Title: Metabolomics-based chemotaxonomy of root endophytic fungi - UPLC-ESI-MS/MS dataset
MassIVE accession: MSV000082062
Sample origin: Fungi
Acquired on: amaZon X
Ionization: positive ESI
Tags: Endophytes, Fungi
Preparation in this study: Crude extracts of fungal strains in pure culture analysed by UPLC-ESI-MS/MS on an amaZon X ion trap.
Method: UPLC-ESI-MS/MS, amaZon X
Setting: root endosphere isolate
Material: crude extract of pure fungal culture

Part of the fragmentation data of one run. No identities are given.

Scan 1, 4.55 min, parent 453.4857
140.022; 11
214.053; 8
229.010; 8
246.071; 8
247.005; 8
321.116; 10
340.366; 7
360.953; 19
361.246; 12
388.038; 10
409.089; 31
416.169; 7
425.991; 7
435.081; 100
435.262; 25
436.130; 26
437.214; 32
446.085; 9

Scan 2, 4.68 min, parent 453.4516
246.996; 8
291.122; 13
362.038; 8
363.055; 10
363.981; 13
364.195; 10
365.041; 19
365.941; 8
391.062; 10
395.065; 8
408.032; 10
409.048; 22
410.054; 9
417.192; 9
434.134; 41
435.140; 100
436.202; 37
437.137; 31

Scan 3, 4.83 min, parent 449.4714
225.957; 6
246.993; 26
267.128; 15
281.139; 10
286.966; 7
343.072; 15
362.993; 13
373.076; 6
377.081; 23
379.076; 12
389.102; 8
405.173; 11
407.083; 18
413.141; 12
430.077; 14
431.102; 100
432.061; 31
433.127; 89

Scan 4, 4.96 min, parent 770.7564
354.162; 23
355.075; 13
435.168; 11
436.099; 8
437.184; 22
440.026; 74
441.088; 15
441.992; 7
485.068; 9
690.155; 39
691.089; 17
709.239; 6
726.123; 25
727.170; 9
751.017; 8
752.203; 13
753.355; 100
754.327; 17

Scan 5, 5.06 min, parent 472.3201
160.080; 6
190.039; 7
208.083; 3
232.056; 9
233.049; 2
240.096; 4
258.078; 2
268.071; 41
269.037; 4
280.058; 5
286.094; 100
287.076; 12
298.086; 3
418.120; 10
419.164; 4
454.138; 93
455.126; 30
456.157; 4

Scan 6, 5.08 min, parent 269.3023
111.123; 9
141.066; 38
147.077; 4
165.113; 18
175.119; 8
179.102; 8
181.068; 10
191.079; 5
195.081; 4
205.132; 7
207.090; 51
208.077; 6
209.084; 53
219.085; 23
225.098; 37
233.076; 34
251.061; 100
252.101; 10

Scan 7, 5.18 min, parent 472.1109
160.088; 6
232.120; 6
240.144; 2
247.063; 100
248.078; 10
265.015; 5
268.052; 56
269.061; 7
280.050; 10
284.184; 3
284.774; 4
285.026; 3
286.054; 77
287.045; 8
298.057; 4
452.144; 3
454.101; 49
455.150; 14

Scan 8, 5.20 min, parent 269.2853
111.059; 9
139.023; 18
141.064; 35
165.034; 20
175.076; 9
179.026; 12
181.106; 11
185.049; 19
195.043; 9
204.989; 10
207.055; 57
209.067; 64
219.109; 20
223.120; 12
225.052; 51
233.072; 40
249.103; 21
251.079; 100

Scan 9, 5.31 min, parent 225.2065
107.022; 9
109.147; 39
112.999; 12
120.959; 16
135.026; 17
145.053; 11
148.968; 34
160.991; 14
162.928; 12
165.093; 36
175.052; 16
179.164; 17
187.147; 8
191.046; 8
193.079; 28
201.969; 12
205.039; 100
207.040; 65

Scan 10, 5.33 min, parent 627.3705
304.178; 14
315.005; 16
339.142; 42
357.113; 100
358.047; 23
359.184; 33
397.272; 13
405.990; 16
421.150; 16
441.522; 13
448.995; 14
569.147; 16
582.985; 13
591.222; 15
608.056; 46
608.965; 24
609.279; 31
610.124; 14

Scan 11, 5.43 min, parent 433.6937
160.063; 31
161.059; 3
169.005; 2
189.080; 8
217.054; 100
218.056; 14
265.142; 2
302.074; 46
303.073; 6
375.159; 4
415.123; 2

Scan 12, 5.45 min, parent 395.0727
289.012; 6
303.092; 31
305.078; 80
306.078; 9
307.064; 15
315.042; 6
317.121; 7
319.021; 6
321.079; 12
341.129; 26
357.099; 27
358.035; 10
359.098; 100
360.095; 16
375.097; 34
376.175; 6
377.081; 86
378.114; 9
